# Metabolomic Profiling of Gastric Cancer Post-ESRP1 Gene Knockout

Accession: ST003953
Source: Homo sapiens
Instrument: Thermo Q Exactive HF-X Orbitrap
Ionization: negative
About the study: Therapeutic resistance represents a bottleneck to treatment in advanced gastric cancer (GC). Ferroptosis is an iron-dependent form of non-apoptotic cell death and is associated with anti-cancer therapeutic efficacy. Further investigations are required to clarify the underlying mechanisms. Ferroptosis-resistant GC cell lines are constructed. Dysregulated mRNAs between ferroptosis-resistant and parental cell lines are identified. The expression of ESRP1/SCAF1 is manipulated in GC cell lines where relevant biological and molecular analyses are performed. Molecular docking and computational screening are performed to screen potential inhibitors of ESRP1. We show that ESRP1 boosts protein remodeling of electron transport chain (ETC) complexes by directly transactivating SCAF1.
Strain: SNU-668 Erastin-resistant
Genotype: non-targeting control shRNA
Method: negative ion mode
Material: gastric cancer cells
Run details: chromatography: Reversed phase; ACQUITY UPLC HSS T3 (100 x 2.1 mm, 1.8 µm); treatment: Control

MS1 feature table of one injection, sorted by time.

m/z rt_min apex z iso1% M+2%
215.165 6.13 6.2e5 - - -
185.865 6.13 5.8e5 - - -
473.299 6.13 5.0e5 - - -
437.322 6.13 5.0e5 - - -
402.689 6.13 3.3e5 - - -
832.598 6.13 2.9e5 - - -
820.562 6.14 2.6e6 1 68 -
277.144 6.14 1.2e6 - - -
281.248 6.14 8.7e5 - - -
233.154 6.14 6.0e5 - - -
380.220 6.14 5.8e5 - - -
176.836 6.15 1.9e6 - - -
386.164 6.15 9.6e5 1 33 -
92.930 6.15 3.6e5 - - -
792.531 6.15 3.2e5 - - -
375.184 6.15 3.2e5 - - -
576.285 6.15 3.1e5 - - -
795.550 6.16 1.8e6 - - -
498.262 6.16 1.7e6 - - -
830.591 6.16 1.6e6 - - -
313.238 6.16 6.0e5 - - -
847.581 6.16 6.0e5 1 57 -
80.960 6.16 3.8e5 - - -
332.236 6.16 3.7e5 - - -
341.142 6.16 3.1e5 - - -
340.736 6.16 3.0e5 - - -
742.538 6.16 5.6e5 1 40 -
256.192 6.16 5.2e5 - - -
770.569 6.16 5.2e5 1 48 -
386.715 6.16 3.6e5 - - -
823.564 6.17 5.9e5 - - -
343.227 6.17 3.8e5 - - -
878.519 6.17 3.4e5 - - -
288.769 6.17 2.9e5 - - -
198.808 6.18 3.5e6 - - -
295.228 6.18 1.9e6 1 22 -
139.006 6.18 1.1e6 - - -
474.262 6.18 4.8e5 - - -
355.111 6.18 4.4e5 - - -
616.981 6.18 4.0e5 - - -
241.180 6.18 3.1e5 - - -
518.605 6.18 2.9e5 - - -
351.781 6.18 2.9e5 - - -
80.916 6.19 3.0e6 - - -
197.803 6.19 2.7e6 - - -
197.757 6.19 1.6e6 - - -
197.857 6.19 1.3e6 - - -
400.179 6.19 1.3e6 1 21 -
195.799 6.19 7.2e5 - - -
552.285 6.19 4.7e5 - - -
852.505 6.19 4.0e5 1 72 -
94.907 6.19 3.7e5 - - -
309.153 6.19 3.0e5 - - -
327.768 6.19 2.8e5 - - -
135.894 6.19 3.0e6 - - -
398.265 6.19 1.8e6 - - -
822.563 6.19 1.3e6 - - -
195.761 6.19 1.2e6 - - -
744.554 6.19 1.2e6 - - -
805.578 6.19 1.2e6 1 34 -
221.154 6.19 8.8e5 - - -
831.594 6.19 8.1e5 - - -
199.753 6.19 7.8e5 - - -
461.278 6.19 7.3e5 - - -
215.868 6.19 7.2e5 - - -
569.272 6.19 7.1e5 - - -
345.243 6.19 4.7e5 - - -
174.886 6.19 3.9e5 - - -
883.533 6.19 3.7e5 1 46 -
283.264 6.19 3.6e5 - - -
602.301 6.19 3.4e5 - - -
208.836 6.19 3.2e5 - - -
582.236 6.19 3.2e5 - - -
568.267 6.19 3.0e5 - - -
223.848 6.19 2.8e5 - - -
130.991 6.20 1.1e6 - - -
122.893 6.20 1.0e6 - - -
203.844 6.20 9.8e5 - - -
494.252 6.20 5.8e5 - - -
211.830 6.20 4.9e5 - - -
161.849 6.20 4.7e5 - - -
260.767 6.20 3.6e5 - - -
504.267 6.20 3.3e5 - - -
118.926 6.20 3.2e5 - - -
124.890 6.20 3.0e5 - - -
879.523 6.20 2.9e5 - - -
309.174 6.21 1.2e6 1 24 -
319.227 6.21 8.5e5 1 25 -
253.217 6.21 8.3e5 - - -
797.547 6.21 7.9e5 - - -
512.298 6.21 5.0e5 - - -
585.255 6.21 4.8e5 - - -
224.826 6.21 4.6e5 - - -
146.933 6.21 4.5e5 - - -
570.279 6.21 4.5e5 - - -
250.145 6.21 4.3e5 - - -
321.243 6.21 3.7e5 - - -
164.897 6.21 2.9e5 - - -
619.288 6.22 3.5e6 1 31 -
558.235 6.22 9.9e5 - - -
303.233 6.22 7.0e5 - - -
814.515 6.22 5.6e5 1 48 -
555.272 6.22 4.2e5 - - -
560.233 6.22 3.5e5 - - -
538.314 6.23 2.9e6 1 27 -
526.293 6.23 2.9e6 1 34 -
297.243 6.23 1.5e6 1 24 -
578.301 6.23 7.4e5 1 32 -
353.200 6.23 5.5e5 - - -
182.988 6.23 5.2e5 - - -
588.329 6.23 5.1e5 - - -
508.220 6.23 4.4e5 - - -
217.865 6.23 4.1e5 - - -
179.892 6.23 3.3e5 - - -
145.050 6.23 3.1e5 - - -
327.163 6.23 3.3e6 1 18 -
804.575 6.23 2.6e6 - - -
564.329 6.23 2.5e6 1 31 -
796.545 6.23 1.5e6 - - -
159.859 6.23 1.1e6 - - -
195.859 6.23 1.1e6 - - -
595.288 6.23 1.0e6 1 39 -
481.256 6.23 7.9e5 - - -
279.233 6.23 7.6e5 - - -
396.146 6.23 7.3e5 - - -
199.750 6.23 6.4e5 - - -
745.556 6.23 5.9e5 - - -
163.846 6.23 5.3e5 - - -
534.236 6.23 5.0e5 - - -
286.184 6.23 4.3e5 - - -
173.925 6.23 4.2e5 - - -
383.920 6.23 3.5e5 - - -
360.221 6.24 1.0e6 - - -
408.251 6.24 9.5e5 - - -
520.267 6.24 8.5e5 - - -
195.800 6.24 7.7e5 - - -
323.168 6.24 7.0e5 - - -
199.794 6.24 4.7e5 - - -
504.309 6.25 3.3e6 1 31 -
369.127 6.25 1.8e6 1 23 35
581.320 6.25 9.1e5 1 25 -
752.535 6.25 3.9e5 - - -
612.260 6.25 3.1e5 - - -
502.293 6.26 2.4e6 1 26 -
546.282 6.26 8.2e5 1 29 -
197.819 6.26 7.8e5 - - -
410.237 6.26 7.1e5 - - -
284.223 6.26 7.0e5 - - -
464.277 6.26 6.0e5 - - -
379.156 6.26 4.1e5 - - -
854.503 6.26 3.4e5 - - -
507.272 6.27 1.7e6 1 23 -
197.860 6.27 1.6e6 - - -
386.237 6.27 1.5e6 1 27 -
199.856 6.27 7.5e5 - - -
195.800 6.27 7.4e5 - - -
319.817 6.27 4.8e5 - - -
321.814 6.27 4.4e5 - - -
580.317 6.27 4.4e5 - - -
840.530 6.27 3.6e5 - - -
443.301 6.27 3.5e5 - - -
369.752 6.27 3.2e5 - - -
371.749 6.27 2.9e5 - - -
299.259 6.27 1.4e6 1 25 -
621.303 6.27 1.4e6 1 37 -
243.196 6.27 1.2e6 - - -
434.267 6.27 1.1e6 - - -
243.953 6.27 7.7e5 - - -
338.270 6.27 5.3e5 - - -
228.813 6.27 4.1e5 - - -
118.926 6.27 4.0e5 - - -
218.965 6.27 3.8e5 - - -
119.907 6.27 3.4e5 - - -
346.727 6.27 3.4e5 - - -
590.345 6.27 3.4e5 - - -
330.753 6.27 3.3e5 - - -
533.287 6.27 3.1e5 - - -
460.647 6.27 3.1e5 - - -
293.179 6.28 2.3e6 1 16 -
463.293 6.28 1.4e6 - - -
374.246 6.28 7.2e5 - - -
251.838 6.28 3.8e5 - - -
371.189 6.28 3.6e5 - - -
399.137 6.28 3.6e5 - - -
443.097 6.28 3.0e5 - - -
422.267 6.29 1.5e6 1 23 -
528.308 6.29 8.6e5 1 32 -
460.282 6.29 6.8e5 - - -
542.301 6.29 5.2e5 - - -
530.324 6.29 3.9e5 - - -
383.142 6.30 3.2e6 1 21 35
203.798 6.30 1.3e6 - - -
410.161 6.30 1.3e6 1 23 -
269.212 6.30 1.1e6 - - -
337.184 6.30 7.8e5 1 25 -
393.171 6.30 6.1e5 - - -
399.116 6.30 5.4e5 - - -
216.934 6.30 4.9e5 - - -
297.207 6.30 4.6e5 - - -
510.235 6.30 3.7e5 - - -
170.847 6.30 3.2e5 - - -
492.309 6.30 3.1e5 - - -
719.534 6.31 8.6e5 - - -
659.512 6.31 8.4e5 - - -
319.227 6.31 8.4e5 - - -
183.012 6.31 7.6e5 - - -
441.101 6.31 4.6e5 - - -
388.024 6.31 4.0e5 - - -
447.298 6.31 3.8e5 - - -
594.211 6.31 3.2e5 - - -
522.283 6.31 3.5e6 1 33 -
536.251 6.31 2.2e6 1 32 31
563.270 6.31 8.5e5 - - -
202.802 6.31 6.0e5 - - -
778.557 6.31 4.6e5 - - -
552.225 6.31 4.3e5 - - -
257.212 6.32 3.1e6 1 14 -
151.873 6.32 2.6e6 - - -
199.815 6.32 5.3e5 - - -
833.518 6.32 3.1e5 - - -
196.811 6.33 2.7e6 - - -
281.248 6.33 1.8e6 1 25 -
295.227 6.33 1.3e6 1 28 -
709.505 6.33 1.2e6 1 51 45
301.217 6.33 8.0e5 - - -
337.205 6.33 6.1e5 - - -
735.521 6.33 5.9e5 - - -
158.862 6.33 5.6e5 - - -
736.524 6.33 5.1e5 - - -
342.265 6.33 4.7e5 - - -
134.887 6.33 4.6e5 - - -
257.818 6.33 4.1e5 - - -
737.528 6.33 4.1e5 - - -
435.251 6.33 3.7e5 - - -
218.874 6.33 3.3e5 - - -
173.925 6.33 2.8e5 - - -
117.928 6.34 2.5e6 - - -
177.949 6.34 8.9e5 - - -
715.511 6.34 3.9e5 - - -
107.993 6.34 3.7e5 - - -
841.534 6.34 3.2e5 - - -
145.050 6.34 3.0e5 - - -
156.865 6.35 3.1e6 - - -
764.499 6.35 2.7e6 1 55 36
774.529 6.35 2.0e6 - - -
571.288 6.35 1.7e6 1 41 -
362.237 6.35 1.3e6 - - -
283.228 6.35 7.1e5 - - -
739.487 6.35 6.8e5 - - -
466.293 6.35 5.3e5 - - -
160.880 6.35 4.1e5 - - -
303.094 6.35 3.7e5 - - -
160.915 6.35 3.7e5 - - -
381.231 6.35 2.9e5 - - -
494.241 6.35 2.9e6 1 28 30
363.209 6.35 1.5e6 - - -
483.271 6.35 1.0e6 - - -
136.862 6.35 8.2e5 - - -
490.070 6.35 7.3e5 - - -
255.233 6.35 6.9e5 - - -
768.530 6.35 5.6e5 - - -
487.366 6.35 5.3e5 - - -
720.537 6.35 4.6e5 - - -
120.927 6.35 4.0e5 - - -
552.200 6.35 3.9e5 - - -
376.262 6.36 2.6e6 1 25 26
397.158 6.36 2.1e6 1 24 39
521.260 6.36 1.5e6 - - -
340.285 6.36 8.3e5 - - -
403.281 6.36 6.9e5 - - -
688.491 6.36 3.9e5 - - -
624.304 6.36 3.8e5 - - -
583.336 6.37 2.0e6 1 25 -
356.280 6.37 1.5e6 - - -
738.484 6.37 1.3e6 - - -
424.177 6.37 1.3e6 - - -
775.531 6.37 1.0e6 - - -
714.507 6.37 8.4e5 - - -
748.512 6.37 7.7e5 - - -
520.257 6.37 7.4e5 - - -
614.275 6.37 6.5e5 - - -
407.187 6.37 6.1e5 - - -
749.516 6.37 6.0e5 - - -
277.122 6.37 5.4e5 - - -
740.484 6.37 4.8e5 - - -
311.974 6.37 3.8e5 - - -
406.263 6.38 1.9e6 1 37 -
329.186 6.38 1.1e6 - - -
197.818 6.38 8.2e5 - - -
199.857 6.38 6.7e5 - - -
116.034 6.38 4.5e5 - - -
767.500 6.38 4.3e5 - - -
455.117 6.38 3.2e5 - - -
225.222 6.39 2.8e6 1 15 -
334.223 6.39 2.4e6 - - -
197.857 6.39 1.1e6 - - -
115.942 6.39 1.0e6 - - -
342.198 6.39 9.8e5 - - -
360.267 6.39 9.1e5 - - -
358.242 6.39 2.7e6 1 27 57
367.263 6.39 1.4e6 - - -
335.217 6.39 1.1e6 - - -
251.238 6.39 8.1e5 - - -
158.983 6.39 5.8e5 - - -
394.218 6.39 5.8e5 - - -
115.924 6.39 4.3e5 - - -
421.237 6.39 3.7e5 - - -
450.298 6.40 3.4e6 1 26 -
790.515 6.40 2.1e6 1 66 43
391.261 6.40 1.9e6 - - -
384.257 6.40 1.4e6 - - -
800.544 6.40 1.2e6 1 52 22
365.246 6.40 1.1e6 - - -
817.534 6.40 6.8e5 - - -
393.259 6.40 6.1e5 - - -
253.217 6.40 5.8e5 - - -
207.050 6.40 4.4e5 - - -
329.233 6.40 3.7e5 - - -
114.933 6.41 1.5e6 - - -
353.215 6.41 7.2e5 - - -
740.523 6.41 5.6e5 1 75 -
773.532 6.41 5.1e5 - - -
367.243 6.41 4.1e5 - - -
101.923 6.41 3.9e5 - - -
369.239 6.41 3.7e5 - - -
823.565 6.41 3.5e5 - - -
329.248 6.42 9.5e5 - - -
321.220 6.42 8.6e5 - - -
146.997 6.42 6.4e5 - - -
160.935 6.42 5.3e5 - - -
330.252 6.42 4.2e5 - - -
180.841 6.42 4.1e5 - - -
218.103 6.42 3.4e5 - - -
142.928 6.42 3.4e5 - - -
118.932 6.42 3.2e5 - - -
178.843 6.42 3.1e5 - - -
159.011 6.43 1.5e6 - - -
115.943 6.43 1.3e6 - - -
158.939 6.43 1.2e6 - - -
138.889 6.43 1.1e6 - - -
115.897 6.43 1.1e6 - - -
538.267 6.43 1.0e6 - - -
279.233 6.43 1.0e6 - - -
134.888 6.43 7.4e5 - - -
158.967 6.43 7.2e5 - - -
146.934 6.43 6.2e5 - - -
365.225 6.43 6.0e5 - - -
367.231 6.43 5.7e5 - - -
621.333 6.43 5.3e5 - - -
440.074 6.43 5.0e5 - - -
255.822 6.43 3.7e5 - - -
442.071 6.43 3.6e5 - - -
514.305 6.43 3.2e5 - - -
130.928 6.43 1.1e6 - - -
98.938 6.43 1.0e6 - - -
118.926 6.43 8.8e5 - - -
206.789 6.43 4.2e5 - - -
160.804 6.44 4.2e5 - - -
325.274 6.45 2.2e6 1 23 -
577.344 6.45 1.9e6 1 47 38
361.251 6.45 5.1e5 - - -
604.362 6.45 4.3e5 - - -
129.018 6.45 4.0e5 - - -
468.086 6.45 3.7e5 - - -
700.527 6.46 5.4e5 - - -
883.533 6.46 4.9e5 - - -
515.350 6.46 4.2e5 - - -
524.298 6.47 1.3e6 1 35 -
818.534 6.47 4.4e5 - - -
185.865 6.47 3.7e5 - - -
145.050 6.47 3.5e5 - - -
117.018 6.47 3.2e5 - - -
816.530 6.47 6.8e5 - - -
826.559 6.47 5.2e5 1 65 -
305.248 6.47 5.1e5 - - -
195.800 6.47 5.1e5 - - -
396.771 6.47 4.1e5 - - -
134.046 6.47 3.2e5 - - -
522.271 6.48 6.4e5 - - -
146.971 6.48 5.4e5 - - -
423.326 6.48 5.2e5 - - -
195.822 6.48 3.9e5 - - -
362.254 6.49 1.1e6 - - -
337.232 6.49 8.2e5 - - -
122.893 6.49 8.2e5 - - -
390.268 6.49 7.0e5 - - -
253.253 6.49 6.1e5 - - -
357.217 6.49 4.5e5 - - -
131.034 6.49 4.2e5 - - -
200.858 6.49 3.8e5 - - -
101.933 6.50 2.6e6 - - -
335.235 6.50 2.4e6 - - -
489.277 6.50 2.1e6 1 32 -
177.844 6.50 2.0e6 - - -
416.074 6.50 1.3e6 - - -
418.071 6.50 1.2e6 - - -
374.132 6.50 1.1e6 - - -
355.158 6.50 1.0e6 - - -
359.075 6.50 3.4e5 - - -
311.974 6.50 3.2e5 - - -
